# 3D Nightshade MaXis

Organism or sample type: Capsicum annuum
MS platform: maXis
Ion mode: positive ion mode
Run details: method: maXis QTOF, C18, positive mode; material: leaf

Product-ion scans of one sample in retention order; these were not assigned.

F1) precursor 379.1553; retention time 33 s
HIGH (over 50%) at m/z 379.1556.
LOW (up to 15%) at m/z 217.1041.

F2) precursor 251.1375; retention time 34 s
HIGH (over 50%) at m/z 163.0375.
MID (15 to 50%) at m/z 145.0277,164.0419.
LOW (up to 15%) at m/z 117.0324,135.0441,146.0316,234.1095.

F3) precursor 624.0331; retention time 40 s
HIGH (over 50%) at m/z 622.0280.
MID (15 to 50%) at m/z 540.0038.
LOW (up to 15%) at m/z 393.9691,415.9696,455.9903,475.9909,477.9866,558.0158.

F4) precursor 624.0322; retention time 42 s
HIGH (over 50%) at m/z 622.0295.
MID (15 to 50%) at m/z 540.0056.
LOW (up to 15%) at m/z 331.9537,393.9669,415.9675,475.9927,477.9883,558.0135.

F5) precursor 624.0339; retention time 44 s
HIGH (over 50%) at m/z 622.0294.
LOW (up to 15%) at m/z 455.9835,477.9899,540.0065,558.0160.

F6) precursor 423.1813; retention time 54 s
HIGH (over 50%) at m/z 423.1822.
LOW (up to 15%) at m/z 261.1269.

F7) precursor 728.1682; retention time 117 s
HIGH (over 50%) at m/z 377.0818.
MID (15 to 50%) at m/z 163.0375.
LOW (up to 15%) at m/z 164.0393,185.0223,215.0508,355.0948,359.0733,377.1395,378.0829,411.0562,585.1125,713.1740.

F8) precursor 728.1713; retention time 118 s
HIGH (over 50%) at m/z 377.0807.
MID (15 to 50%) at m/z 163.0370,378.0872.
LOW (up to 15%) at m/z 164.0406,185.0170,215.0521,359.0748,374.0753,411.0557.

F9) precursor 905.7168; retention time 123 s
HIGH (over 50%) at m/z 163.0377.
MID (15 to 50%) at m/z 164.0413,585.1064.
LOW (up to 15%) at m/z 117.0341,135.0412,145.0286,374.0717,387.0608,393.0425,405.0654,411.0576,423.0778,429.0686,555.0715,567.1025,591.1027,747.1472.

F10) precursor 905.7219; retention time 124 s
HIGH (over 50%) at m/z 163.0372.
MID (15 to 50%) at m/z 585.1129.
LOW (up to 15%) at m/z 145.0270,164.0381,231.0111,374.0718,405.0712,411.0578,568.1062,586.1120,591.1043,747.1465.

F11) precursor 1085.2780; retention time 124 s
HIGH (over 50%) at m/z 377.0811.
MID (15 to 50%) at m/z 163.0372.
LOW (up to 15%) at m/z 164.0390,215.0511,374.0712,378.0834,379.0758,411.0511,585.1132,731.1687.

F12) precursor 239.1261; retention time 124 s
HIGH (over 50%) at m/z 163.0380.
MID (15 to 50%) at m/z 117.0322,135.0438,145.0275,164.0402,213.0043,231.0153.
LOW (up to 15%) at m/z 124.9901,136.0466,142.9984,151.0052,152.9837,166.9976,185.0109,194.9963.

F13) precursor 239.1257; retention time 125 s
HIGH (over 50%) at m/z 163.0380.
MID (15 to 50%) at m/z 124.9903,135.0432,145.0284,164.0424,213.0040,231.0155.
LOW (up to 15%) at m/z 117.0336,143.0056,152.9846,167.0004,170.9971,185.0133,194.9949,200.9882,237.0047.

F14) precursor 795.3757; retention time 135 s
HIGH (over 50%) at m/z 409.1815,411.1956.
MID (15 to 50%) at m/z 410.1848.
LOW (up to 15%) at m/z 209.1521,409.1094,412.1981.

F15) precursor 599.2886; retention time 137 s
HIGH (over 50%) at m/z 599.2881.
LOW (up to 15%) at m/z 304.1064,407.1819,411.1992,425.1472,427.1632,443.1516,445.1772,597.2739.

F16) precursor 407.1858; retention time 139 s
HIGH (over 50%) at m/z 407.1871.
MID (15 to 50%) at m/z 349.1835.
LOW (up to 15%) at m/z 147.1176,158.9971,167.1396,209.1518.

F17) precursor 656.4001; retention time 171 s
HIGH (over 50%) at m/z 124.1129,391.2046,656.4001.
MID (15 to 50%) at m/z 165.0848.

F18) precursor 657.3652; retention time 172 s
HIGH (over 50%) at m/z 657.3649.
LOW (up to 15%) at m/z 124.1128,287.0506,458.3237.

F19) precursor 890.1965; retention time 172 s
HIGH (over 50%) at m/z 287.0514.
MID (15 to 50%) at m/z 288.0561,619.0930.
LOW (up to 15%) at m/z 166.0849,188.0310,201.0103,219.0123,237.0234,289.0532,324.9981,339.0939,341.1084,343.0111,361.0244,371.1234,372.1269,379.0256,449.1025,487.0512,581.1453,620.1042,629.0456.

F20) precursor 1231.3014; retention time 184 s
HIGH (over 50%) at m/z 287.0523.
MID (15 to 50%) at m/z 271.0587,288.0562.
LOW (up to 15%) at m/z 272.0594,329.0661,535.1080,667.1452,668.1507.

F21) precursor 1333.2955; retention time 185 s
HIGH (over 50%) at m/z 287.0536.
MID (15 to 50%) at m/z 667.1498.
LOW (up to 15%) at m/z 288.0563,535.1071,668.1530.

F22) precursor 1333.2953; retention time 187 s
HIGH (over 50%) at m/z 287.0533.
LOW (up to 15%) at m/z 288.0561,535.1068,667.1502,668.1524.

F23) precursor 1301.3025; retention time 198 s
HIGH (over 50%) at m/z 271.0570.
MID (15 to 50%) at m/z 272.0607,651.1529.
LOW (up to 15%) at m/z 519.1113,652.1542.

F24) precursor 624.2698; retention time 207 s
HIGH (over 50%) at m/z 357.2020,622.0283.
MID (15 to 50%) at m/z 358.2039,359.2173,375.2105,537.2659,540.0042,579.2763,624.2700.
LOW (up to 15%) at m/z 287.0346,289.0505,360.2203,393.9695,415.9676,475.9900,477.9881,558.0168,580.2795.

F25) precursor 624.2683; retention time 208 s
HIGH (over 50%) at m/z 357.2020,622.0283.
MID (15 to 50%) at m/z 359.2171,375.2131,540.0065.
LOW (up to 15%) at m/z 287.0370,289.0523,358.2029,360.2186,393.9678,415.9713,455.9887,475.9960,477.9876,537.2668,541.0061,558.0175,579.2751,580.2787,624.2689.

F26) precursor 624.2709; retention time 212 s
HIGH (over 50%) at m/z 622.0294.
MID (15 to 50%) at m/z 289.0519,540.0039.
LOW (up to 15%) at m/z 245.0603,287.0340,357.2015,359.2170,375.2107,393.9691,558.0170,624.2704.

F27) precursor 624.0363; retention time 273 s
HIGH (over 50%) at m/z 622.0292.
MID (15 to 50%) at m/z 540.0054.
LOW (up to 15%) at m/z 393.9698,475.9935,477.9854,558.0133.

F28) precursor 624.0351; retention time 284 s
HIGH (over 50%) at m/z 622.0289.
MID (15 to 50%) at m/z 540.0056.
LOW (up to 15%) at m/z 393.9671,455.9850,475.9919,477.9879,558.0177.

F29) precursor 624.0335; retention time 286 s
HIGH (over 50%) at m/z 622.0280.
MID (15 to 50%) at m/z 540.0052.
LOW (up to 15%) at m/z 393.9675,415.9694,455.9877,475.9917,477.9854,558.0132.

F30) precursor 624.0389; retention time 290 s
HIGH (over 50%) at m/z 622.0284.
MID (15 to 50%) at m/z 540.0041.
LOW (up to 15%) at m/z 393.9682,415.9686,475.9916,477.9864.
